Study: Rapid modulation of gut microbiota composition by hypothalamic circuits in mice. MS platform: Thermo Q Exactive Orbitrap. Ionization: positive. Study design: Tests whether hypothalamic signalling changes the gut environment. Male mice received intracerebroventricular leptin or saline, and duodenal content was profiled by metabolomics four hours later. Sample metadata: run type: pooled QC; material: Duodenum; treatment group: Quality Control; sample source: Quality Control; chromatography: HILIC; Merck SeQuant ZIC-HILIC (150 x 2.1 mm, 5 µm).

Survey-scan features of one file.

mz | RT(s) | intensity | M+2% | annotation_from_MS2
166.0654 | 174 | 4.9e6 | 5 |
500.2489 | 174 | 1.5e6 | - | C24H38NO10+
83.0605 | 177 | 5.0e7 | - |
156.0768 | 180 | 3.8e6 | 1 | C6H10N3O2+
326.3778 | 184 | 3.2e6 | - | C22H48N [M]+
531.3097 | 187 | 8.3e6 | 3 | C26H47N2O7S+
304.2997 | 190 | 2.3e8 | 2 | C21H38N [M]+
83.0604 | 190 | 8.1e7 | - |
332.3308 | 190 | 6.8e7 | 3 | C23H42N [M]+
84.0637 | 190 | 3.9e6 | - |
61.0396 | 193 | 8.7e6 | - |
102.0659 | 193 | 2.7e6 | - | C3H8N3O+
121.0720 | 200 | 3.9e7 | - |
61.0412 | 200 | 2.2e6 | - |
61.0416 | 200 | 2.0e6 | - |
61.0399 | 203 | 1.8e8 | 1 |
238.0991 | 203 | 7.0e6 | 29 | Ketamine, C13H16ClNO [M+H]+
81.0448 | 206 | 1.4e7 | - |
132.1018 | 206 | 2.8e6 | - |
118.0862 | 206 | 1.9e6 | - |
170.1175 | 206 | 1.9e6 | - | C9H16NO2+
284.3308 | 209 | 4.3e6 | - | C19H42N+
123.0552 | 209 | 1.9e6 | - | Nicotinamide, C6H6N2O [M+H]+
325.2270 | 216 | 3.8e6 | - | Denatonium, C21H29N2O [M]+
242.2839 | 216 | 3.7e6 | - | C16H36N+
83.0603 | 219 | 6.8e7 | - |
81.0448 | 219 | 1.5e7 | - |
114.0662 | 219 | 4.8e6 | - | C4H8N3O+
152.0496 | 219 | 3.4e6 | 6 |
144.9821 | 219 | 2.7e6 | - |
342.3362 | 219 | 2.6e6 | - |
148.0426 | 222 | 2.4e7 | 5 | C5H10NO2S+
214.2527 | 222 | 4.9e6 | - |
228.2684 | 226 | 1.5e6 | - |
130.1590 | 233 | 6.2e6 | - |
200.2372 | 233 | 2.3e6 | - | C13H30N+
83.0604 | 236 | 6.5e7 | - |
517.3306 | 236 | 1.4e7 | 3 |
500.3038 | 236 | 5.2e6 | 3 |
182.1903 | 236 | 2.7e6 | - | C12H24N+
430.4041 | 236 | 1.5e6 | - | C29H52NO+
238.0991 | 239 | 5.3e6 | 32 | Ketamine, C13H16ClNO [M+H]+
531.3099 | 249 | 1.1e7 | 3 | C26H47N2O7S+
190.1589 | 249 | 1.8e6 | - | C13H20N+
268.1038 | 262 | 3.7e7 | 1 | Adenosine, C10H13N5O4 [M+H]+
81.0448 | 265 | 1.5e7 | - | C4H5N2+
95.0604 | 265 | 7.2e6 | - | C5H7N2+
83.0604 | 268 | 7.4e7 | - |
138.0429 | 268 | 2.8e6 | - |
137.0523 | 268 | 1.6e6 | - |
137.0458 | 272 | 3.8e8 | 3 |
151.0614 | 272 | 2.3e6 | - | C6H7N4O+
61.0399 | 272 | 1.9e6 | - |
118.0862 | 272 | 1.8e6 | - |
178.0723 | 272 | 1.5e6 | - | C7H8N5O+
273.0840 | 275 | 2.7e7 | 1 | C10H9N8O2+
137.0404 | 275 | 2.5e6 | - |
137.0514 | 275 | 2.3e6 | - |
344.3155 | 281 | 6.5e6 | 3 | C20H42NO3+
130.1591 | 281 | 1.9e6 | - |
136.0619 | 285 | 4.7e6 | - | C5H6N5+
95.0604 | 291 | 6.6e6 | - | C5H7N2+
189.0869 | 291 | 4.9e6 | - |
114.0662 | 294 | 6.1e6 | - | C4H8N3O+
144.9821 | 294 | 2.6e6 | - |
226.1436 | 298 | 3.7e6 | - | C12H20NO3+
132.1019 | 298 | 2.9e6 | - | C6H14NO2+
206.0845 | 298 | 2.6e6 | 3 | C8H16NO3S+
118.0862 | 298 | 2.0e6 | - |
90.0550 | 298 | 1.7e6 | - |
100.0757 | 298 | 1.5e6 | - |
377.1452 | 301 | 5.5e6 | 2 | Riboflavin, C17H20N4O6 [M+H]+
153.0406 | 308 | 1.4e7 | - |
448.3418 | 308 | 1.0e7 | - | CAR 20:4, C27H45NO4 [M+H]+
454.3888 | 308 | 8.2e6 | - | CAR 20:1, C27H51NO4 [M+H]+
95.0603 | 308 | 6.9e6 | - | C5H7N2+
456.4053 | 308 | 1.6e6 | - |
426.3575 | 311 | 3.5e7 | - | C25H48NO4+
428.3733 | 311 | 2.1e7 | 4 |
452.3731 | 311 | 4.3e6 | - | C27H50NO4+
194.0672 | 311 | 1.4e6 | - |
83.0604 | 314 | 9.4e7 | - |
424.3419 | 314 | 4.9e7 | - | C25H46NO4+
414.3575 | 314 | 1.7e6 | - |
400.3420 | 317 | 5.2e7 | 4 | C23H46NO4+
81.0448 | 317 | 1.5e7 | - | C4H5N2+
398.3264 | 317 | 9.2e6 | 3 | CAR 16:1, C23H43NO4 [M+H]+
422.3262 | 317 | 3.2e6 | - | C25H44NO4+
382.2949 | 321 | 7.7e6 | 2 | C22H40NO4+
396.3106 | 321 | 6.0e6 | - | C23H42NO4+
394.2949 | 321 | 2.0e6 | - | C23H40NO4+
370.2950 | 324 | 9.2e6 | - | CAR 14:1, C21H39NO4 [M+H]+
386.3261 | 324 | 2.4e6 | 3 | C22H44NO4+
372.3106 | 327 | 1.2e7 | 3 |
368.2792 | 327 | 4.3e6 | - | C21H38NO4+
84.0807 | 330 | 2.0e6 | - | C5H10N+
90.0914 | 333 | 2.5e6 | - |
182.1539 | 337 | 8.2e6 | - | C11H20NO+
95.0603 | 337 | 6.5e6 | - | C5H7N2+
344.2792 | 337 | 2.5e6 | 3 |
151.0614 | 337 | 2.0e6 | - | C6H7N4O+
146.1176 | 340 | 2.8e7 | - | C7H16NO2+
533.3256 | 340 | 2.3e7 | 4 |
516.2989 | 340 | 3.1e6 | 3 |
150.0913 | 340 | 2.0e6 | - |
102.1277 | 346 | 2.2e6 | - |
531.3100 | 356 | 2.9e7 | - | C26H47N2O7S+
514.2832 | 356 | 4.2e6 | - |
144.9822 | 363 | 2.1e6 | - |
113.1073 | 366 | 2.5e6 | - |
130.1590 | 366 | 1.5e6 | - |
314.2322 | 366 | 1.5e6 | - | CAR 10:1, C17H31NO4 [M+H]+
130.0863 | 366 | 1.4e6 | - | C6H12NO2+
132.1019 | 369 | 2.3e6 | - | C6H14NO2+
151.0614 | 369 | 2.2e6 | - | C6H7N4O+
118.0862 | 369 | 1.7e6 | - |
100.0757 | 369 | 1.6e6 | - |
386.2897 | 369 | 1.4e6 | - | C21H40NO5+
88.1121 | 373 | 4.6e7 | - | C5H14N+
89.1154 | 373 | 2.6e6 | - |
288.2166 | 376 | 2.9e6 | - |
480.2775 | 376 | 2.4e6 | 3 |
130.1590 | 376 | 1.4e6 | - |
456.3317 | 379 | 2.3e6 | - | CAR 18:2;O2, C25H45NO6 [M+H]+
430.3161 | 379 | 2.3e6 | - | CAR 16:1;O2, C23H43NO6 [M+H]+
128.1070 | 379 | 1.8e6 | - | C7H14NO+
83.0604 | 386 | 1.2e8 | - |
516.2990 | 386 | 8.3e6 | 3 |
300.2895 | 389 | 4.7e6 | - |
776.5581 | 389 | 2.1e6 | 23 |
156.1383 | 392 | 1.0e7 | - |
260.1855 | 392 | 3.8e6 | - |
748.5271 | 392 | 2.2e6 | - |
724.5273 | 392 | 2.2e6 | 13 |
752.5583 | 392 | 1.6e6 | 26 |
100.0757 | 392 | 1.5e6 | - |
792.5534 | 395 | 2.4e6 | 19 | PE 40:6, C45H78NO8P [M+H]+
766.5373 | 395 | 1.5e6 | - | PE 38:5, C43H76NO8P [M+H]+
768.5535 | 399 | 8.5e6 | 14 |
84.0637 | 399 | 7.3e6 | - |
740.5222 | 399 | 2.9e6 | - | PE 36:4, C41H74NO8P [M+H]+
764.5221 | 399 | 1.5e6 | - | PE 38:6, C43H74NO8P [M+H]+
742.5372 | 402 | 2.6e6 | - | PE 36:3, C41H76NO8P [M+H]+
130.0863 | 402 | 1.9e6 | - | C6H12NO2+
744.5532 | 405 | 9.6e6 | 13 | C41H79NO8P+
83.0604 | 409 | 1.5e8 | - |
716.5219 | 409 | 4.1e6 | 13 | PE 34:2, C39H74NO8P [M+H]+
102.0913 | 409 | 1.8e6 | - | C5H12NO+
533.3257 | 412 | 5.9e7 | 4 |
516.2990 | 412 | 1.1e7 | 4 |
246.1698 | 412 | 4.2e6 | - |
498.2882 | 415 | 2.4e6 | - | C26H44NO6S+
83.0604 | 418 | 1.5e8 | - |
142.1227 | 422 | 2.0e7 | - |
74.0965 | 422 | 5.8e6 | - |
84.0807 | 422 | 5.6e6 | - | C5H10N+
160.1332 | 422 | 3.9e6 | - | C8H18NO2+
279.1700 | 422 | 2.9e6 | - |
144.9821 | 422 | 2.0e6 | - |
61.0399 | 422 | 1.9e6 | - |
154.0862 | 425 | 6.1e6 | - | C8H12NO2+
232.1543 | 428 | 8.2e7 | 1 | C11H22NO4+
116.1070 | 428 | 6.0e7 | - | C6H14NO+
344.2540 | 428 | 3.4e6 | 3 |
151.0614 | 428 | 2.7e6 | - | C6H7N4O+
379.2951 | 428 | 1.4e6 | - | C22H39N2O3+
245.1858 | 431 | 1.2e7 | - |
128.1070 | 431 | 8.5e6 | - | C7H14NO+
95.0604 | 431 | 7.2e6 | - | C5H7N2+
144.9821 | 431 | 2.8e6 | - |
130.1590 | 431 | 2.1e6 | - |
130.1226 | 431 | 2.0e6 | - |
146.0924 | 431 | 1.5e6 | - | C5H12N3O2+
83.0604 | 435 | 1.5e8 | - |
100.0757 | 435 | 2.6e6 | - |
344.2064 | 435 | 2.5e6 | - |
342.2384 | 435 | 2.4e6 | - |
81.0449 | 438 | 1.4e7 | - |
497.1333 | 438 | 1.4e6 | - |
83.0604 | 441 | 1.4e8 | - |
269.0878 | 441 | 6.4e7 | - |
84.0807 | 441 | 4.4e6 | - | C5H10N+
138.0491 | 441 | 4.1e6 | - |
330.2383 | 441 | 1.9e6 | - |
788.5432 | 444 | 2.0e6 | 14 | PS 36:2, C42H78NO10P [M+H]+
265.1544 | 444 | 1.7e6 | - |
114.0914 | 448 | 3.9e6 | - | C6H12NO+
123.0553 | 451 | 9.3e6 | - |
318.3000 | 451 | 6.6e6 | - |
311.1598 | 451 | 4.6e6 | - |
279.1700 | 451 | 3.6e6 | - |
144.9821 | 451 | 3.2e6 | - |
328.2227 | 451 | 2.9e6 | 5 |
148.0426 | 451 | 1.6e6 | - | C5H10NO2S+
102.0662 | 451 | 1.4e6 | - |
95.0604 | 454 | 8.1e6 | - | C5H7N2+
114.0662 | 454 | 5.6e6 | - |
158.1539 | 454 | 4.4e6 | - |
90.0913 | 454 | 4.2e6 | - | C4H12NO+
132.1019 | 454 | 4.0e6 | - |
